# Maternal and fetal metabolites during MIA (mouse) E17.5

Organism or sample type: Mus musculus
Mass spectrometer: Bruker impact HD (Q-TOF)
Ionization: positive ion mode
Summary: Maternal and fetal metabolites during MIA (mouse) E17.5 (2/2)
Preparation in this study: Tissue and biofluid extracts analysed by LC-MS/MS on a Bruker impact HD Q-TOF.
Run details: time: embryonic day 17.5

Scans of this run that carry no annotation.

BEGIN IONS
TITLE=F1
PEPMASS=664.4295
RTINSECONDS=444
85.025 44
95.088 81
97.104 49
127.041 54
144.065 141
162.075 999
163.076 114
204.086 54
300.282 66
324.128 198
513.212 48
645.423 46
661.376 61
664.424 434
END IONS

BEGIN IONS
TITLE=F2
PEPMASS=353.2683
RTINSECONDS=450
81.068 72
95.083 74
99.080 167
123.043 999
125.094 134
135.117 93
147.115 80
261.220 260
279.231 111
333.241 579
334.242 280
335.246 76
351.252 338
353.270 980
END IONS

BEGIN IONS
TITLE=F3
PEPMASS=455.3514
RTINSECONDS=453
119.085 352
155.010 412
161.131 348
175.150 367
177.163 434
189.163 598
201.163 506
215.180 367
313.274 793
409.344 388
411.325 566
437.342 646
453.292 339
455.354 999
END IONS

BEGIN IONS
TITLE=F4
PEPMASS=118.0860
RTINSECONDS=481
76.934 119
118.088 999
END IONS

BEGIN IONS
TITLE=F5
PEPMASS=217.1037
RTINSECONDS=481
120.056 52
123.074 52
132.949 79
133.928 146
159.093 52
169.992 42
174.976 47
175.016 52
192.999 52
195.102 139
198.809 84
210.992 67
217.106 999
END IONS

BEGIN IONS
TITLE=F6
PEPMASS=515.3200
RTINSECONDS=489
156.035 19
170.153 66
171.157 19
339.288 21
340.283 30
341.300 23
459.290 15
512.303 36
512.380 14
512.477 237
512.819 28
513.364 17
513.478 68
515.319 999
END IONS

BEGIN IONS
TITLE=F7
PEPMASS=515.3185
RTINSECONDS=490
95.084 17
170.155 108
171.157 20
242.191 17
265.256 19
340.290 123
341.305 19
495.300 25
512.477 280
513.296 20
513.314 23
513.357 19
513.480 177
515.318 999
END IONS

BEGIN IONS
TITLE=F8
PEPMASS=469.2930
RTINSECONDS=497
75.043 56
98.985 246
147.116 49
152.080 56
155.010 999
173.020 223
203.178 51
229.045 442
297.273 53
395.257 66
437.333 65
455.353 56
467.304 108
469.291 601
END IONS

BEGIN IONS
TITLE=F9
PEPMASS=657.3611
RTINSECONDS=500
98.983 85
127.037 67
155.010 52
171.001 58
173.018 182
183.004 58
207.004 349
243.026 194
281.040 214
317.062 999
433.769 45
565.312 143
566.319 48
657.365 56
END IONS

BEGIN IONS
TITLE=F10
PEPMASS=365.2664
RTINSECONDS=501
123.043 402
124.046 40
137.060 41
139.062 45
163.074 70
254.988 42
345.277 305
346.284 115
363.249 999
363.288 319
363.341 117
365.265 737
END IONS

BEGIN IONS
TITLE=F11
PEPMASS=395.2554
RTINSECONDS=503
79.057 61
81.068 83
83.088 60
109.101 76
131.083 63
135.115 80
139.151 58
155.009 540
183.040 999
184.044 96
249.161 78
269.244 343
270.261 89
395.260 200
END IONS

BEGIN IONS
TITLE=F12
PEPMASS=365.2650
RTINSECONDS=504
123.045 32
124.053 22
135.049 20
149.059 18
149.105 20
227.112 19
289.223 30
332.166 19
345.283 20
361.021 20
363.201 23
363.250 439
363.353 19
365.265 999
END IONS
